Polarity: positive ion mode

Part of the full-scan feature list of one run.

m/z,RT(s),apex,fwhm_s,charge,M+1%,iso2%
583.387,989,1.9e1,3,-,-,-
674.597,990,4.2e1,7,-,-,-
628.522,990,4.1e1,10,-,-,-
441.287,990,3.7e1,5,-,-,-
680.641,990,4.0e1,7,-,-,-
577.511,990,3.4e1,4,-,-,-
559.342,990,1.6e1,7,-,-,-
590.515,991,7.6e1,3,1,52,-
564.508,991,6.0e1,3,-,-,-
688.607,991,3.8e1,9,-,-,-
524.486,991,3.6e1,3,-,-,-
703.632,991,1.5e1,4,-,-,-
606.561,991,7.5e1,3,-,-,-
676.625,991,4.1e1,2,-,-,-
658.584,991,4.1e1,10,-,-,-
574.483,991,3.8e1,5,-,-,-
631.557,991,3.4e1,12,-,-,-
535.463,991,2.5e1,5,-,-,-
103.962,991,2.2e1,20,-,-,-
708.653,991,1.6e1,4,-,-,-
617.541,992,3.4e1,5,-,-,-
600.511,992,2.9e1,4,-,-,-
659.570,992,2.4e1,4,-,-,-
215.130,992,2.1e1,4,-,-,-
618.549,992,6.3e1,7,-,-,-
603.518,992,3.1e1,3,-,-,-
563.497,992,3.1e1,5,-,-,-
720.656,992,2.6e1,7,-,-,-
564.518,993,6.3e1,3,-,-,-
617.420,993,6.2e1,5,-,-,-
678.634,993,3.5e1,8,-,-,-
651.613,993,2.9e1,4,-,-,-
618.406,993,2.8e1,2,-,-,-
621.389,993,2.6e1,8,-,-,-
598.593,993,1.9e1,3,-,-,-
745.555,993,1.8e1,4,-,-,-
721.529,993,1.7e1,7,-,-,-
581.540,993,5.3e1,14,-,-,-
660.597,993,5.2e1,3,-,-,-
647.570,993,3.1e1,9,-,-,-
